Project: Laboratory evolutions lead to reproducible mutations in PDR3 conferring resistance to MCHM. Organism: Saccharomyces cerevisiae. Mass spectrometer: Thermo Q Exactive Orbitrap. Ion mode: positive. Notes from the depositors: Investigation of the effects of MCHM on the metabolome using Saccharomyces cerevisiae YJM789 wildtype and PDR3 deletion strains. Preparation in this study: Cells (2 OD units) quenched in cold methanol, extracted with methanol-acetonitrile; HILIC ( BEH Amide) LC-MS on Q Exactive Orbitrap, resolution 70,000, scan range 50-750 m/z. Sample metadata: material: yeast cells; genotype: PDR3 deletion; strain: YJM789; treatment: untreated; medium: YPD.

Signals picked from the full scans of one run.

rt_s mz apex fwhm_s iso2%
174 532.268 1.7e6 4 -
174 262.123 1.4e6 4 -
174 434.200 7.6e5 5 -
174 201.603 6.9e5 3 -
174 448.214 6.3e5 3 -
174 344.667 5.9e5 6 -
174 230.612 5.1e5 4 -
174 420.209 5.1e5 4 -
174 256.645 4.8e5 3 -
174 419.163 4.8e5 3 -
174 588.275 4.6e5 6 -
174 160.090 4.2e5 5 -
174 513.747 3.7e5 7 -
174 266.130 2.3e5 5 -
175 498.741 2.0e6 3 -
175 396.162 1.3e6 3 -
175 146.087 1.3e6 4 -
175 527.880 1.1e6 3 -
175 380.683 9.5e5 5 -
175 437.699 9.4e5 5 -
175 396.412 9.2e5 3 -
175 419.215 9.2e5 2 -
175 340.472 8.9e5 3 -
175 280.638 4.7e5 5 -
175 291.167 4.5e5 3 -
175 223.124 3.2e5 7 -
175 168.100 2.9e5 4 -
175 203.601 2.6e5 6 -
176 90.508 2.1e6 6 -
176 369.693 1.5e6 4 -
176 347.399 1.4e6 3 -
176 464.231 1.2e6 3 -
176 365.672 1.2e6 5 -
176 447.725 1.1e6 4 -
176 462.863 1.0e6 3 -
176 451.712 8.1e5 4 -
176 170.985 4.2e5 25 -
176 110.004 4.1e5 12 -
176 182.979 3.7e5 10 -
176 574.725 3.4e5 3 -
176 523.723 3.2e5 3 -
176 339.159 2.9e5 3 -
176 175.090 2.4e6 5 -
176 589.794 1.9e6 4 -
176 90.009 1.6e6 20 -
176 266.628 1.6e6 4 -
176 109.525 1.3e6 12 -
176 347.650 8.8e5 3 -
176 458.704 7.0e5 4 -
176 411.505 6.6e5 4 -
176 129.536 6.5e5 14 -
176 383.486 6.1e5 4 -
176 256.159 6.0e5 4 -
176 515.234 5.8e5 3 -
176 129.959 5.8e5 22 -
176 99.013 5.4e5 13 -
176 181.606 5.4e5 7 -
176 345.165 5.1e5 4 -
176 266.640 5.0e5 3 -
176 213.983 4.8e5 22 -
176 415.704 4.7e5 3 -
176 431.189 4.5e5 4 -
176 349.172 4.1e5 7 -
176 194.022 3.7e5 10 -
176 159.593 2.6e5 3 -
176 181.993 2.2e5 18 -
176 67.997 1.5e5 7 -
177 383.696 1.9e6 5 -
177 131.035 1.2e6 22 -
177 279.648 9.3e5 3 -
177 335.157 6.7e5 4 -
177 512.247 6.7e5 4 -
177 205.018 5.6e5 14 -
177 188.595 5.5e5 10 -
177 214.779 4.2e5 3 -
177 225.016 4.1e5 25 -
177 192.585 3.9e5 5 -
177 536.750 3.7e5 3 -
177 223.616 2.9e5 8 -
177 72.938 2.9e5 23 -
177 96.961 2.6e5 22 -
177 326.920 2.5e5 9 -
177 155.988 2.4e5 19 -
177 184.990 2.0e5 9 -
177 261.114 1.9e5 4 -
177 128.951 1.9e5 20 -
177 355.983 1.4e5 9 -
178 68.994 2.2e6 13 -
178 504.250 1.8e6 3 -
178 88.510 1.3e6 7 -
178 329.163 1.3e6 4 -
178 718.825 1.3e6 4 -
178 404.670 1.2e6 4 -
178 378.188 1.2e6 4 -
178 497.525 1.1e6 3 -
178 77.999 8.8e5 14 -
178 400.201 6.5e5 3 -
178 308.159 6.3e5 4 -
178 373.646 6.3e5 3 -
178 373.396 6.1e5 3 -
